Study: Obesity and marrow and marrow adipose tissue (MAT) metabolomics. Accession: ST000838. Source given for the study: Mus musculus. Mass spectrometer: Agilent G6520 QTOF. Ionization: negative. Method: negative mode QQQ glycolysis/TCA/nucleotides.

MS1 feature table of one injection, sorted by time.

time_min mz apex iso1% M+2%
22.79 517.277 4.2e2 - -
22.82 446.237 3.5e2 - -
22.84 382.553 5.9e2 - -
22.86 398.865 6.3e2 - -
22.86 463.996 5.4e2 - -
22.87 309.101 5.8e2 - -
22.91 209.935 7.0e2 - -
22.91 155.946 5.5e2 - -
22.91 525.982 4.6e2 - -
22.92 207.072 7.9e2 - -
22.92 325.019 6.4e2 - -
22.92 545.962 6.0e2 - -
22.92 260.917 4.2e2 - -
22.92 235.924 3.9e2 - -
22.92 499.283 3.6e2 - -
22.92 472.252 3.1e2 - -
22.92 663.339 3.0e2 - -
22.94 444.246 7.6e2 - -
22.94 281.247 6.3e2 - -
22.94 501.264 6.3e2 - -
22.94 367.889 4.0e2 - -
22.96 430.968 9.6e2 - -
22.96 490.283 7.0e2 - -
22.96 814.094 5.4e2 - -
22.96 256.236 4.9e2 - -
22.97 335.902 9.1e2 - -
22.97 417.530 5.4e2 - -
22.97 279.235 4.2e2 - -
22.97 343.998 3.3e2 - -
23.01 348.873 5.0e2 - -
23.01 197.809 3.9e2 - -
23.01 477.264 3.8e2 - -
23.01 491.274 3.1e2 - -
23.06 403.557 8.8e2 - -
23.06 530.326 6.3e2 - -
23.06 275.016 5.7e2 - -
23.06 443.016 5.5e2 - -
23.09 294.889 1.0e3 - -
23.09 450.976 5.5e2 - -
23.11 276.932 4.6e2 - -
23.11 501.272 4.4e2 - -
23.12 352.861 9.3e2 - -
23.12 515.277 5.4e2 - -
23.12 535.812 3.8e2 - -
23.14 456.991 6.6e2 - -
23.14 418.231 3.8e2 - -
23.16 290.906 5.8e2 - -
23.17 313.909 6.2e2 - -
23.17 382.547 3.7e2 - -
23.19 348.872 4.1e2 - -
23.21 504.302 5.5e2 - -
23.21 156.947 3.5e2 - -
23.21 517.273 2.9e2 - -
23.24 501.264 6.3e2 - -
23.24 155.946 4.1e2 - -
23.26 470.257 5.4e2 - -
23.26 515.285 5.3e2 - -
23.27 430.832 5.1e2 - -
23.27 256.234 4.5e2 - -
23.31 309.102 5.0e2 - -
23.32 456.833 7.1e2 - -
23.32 413.824 3.7e2 - -
23.35 476.838 5.5e2 - -
23.35 744.083 4.1e2 - -
23.37 293.891 9.9e2 - -
23.37 490.284 7.2e2 - -
23.37 430.840 5.8e2 - -
23.37 418.225 5.6e2 - -
23.37 530.320 5.5e2 - -
23.37 256.236 3.7e2 - -
23.37 517.289 3.7e2 - -
23.37 578.812 3.0e2 - -
23.39 338.897 7.5e2 - -
23.39 209.932 6.5e2 - -
23.39 368.888 4.2e2 - -
23.39 517.281 4.0e2 - -
23.40 294.888 8.5e2 - -
23.40 486.250 3.8e2 - -
23.42 442.016 1.1e3 - -
23.44 259.920 6.6e2 - -
23.50 330.920 7.7e2 - -
23.50 372.973 4.7e2 - -
23.52 162.838 9.2e2 - -
23.52 505.276 5.2e2 - -
23.52 249.972 4.5e2 - -
23.52 529.290 3.7e2 - -
23.54 503.277 1.1e3 - -
23.54 155.946 6.7e2 - -
23.54 136.936 6.5e2 - -
23.54 504.298 6.5e2 - -
23.54 501.267 5.8e2 - -
23.54 281.249 5.6e2 - -
23.54 444.867 5.2e2 - -
23.54 260.921 5.1e2 - -
23.54 578.818 4.9e2 - -
23.54 477.261 4.3e2 - -
23.54 313.905 4.1e2 - -
23.54 550.770 3.9e2 - -
23.54 446.237 3.8e2 - -
23.55 371.869 8.4e2 - -
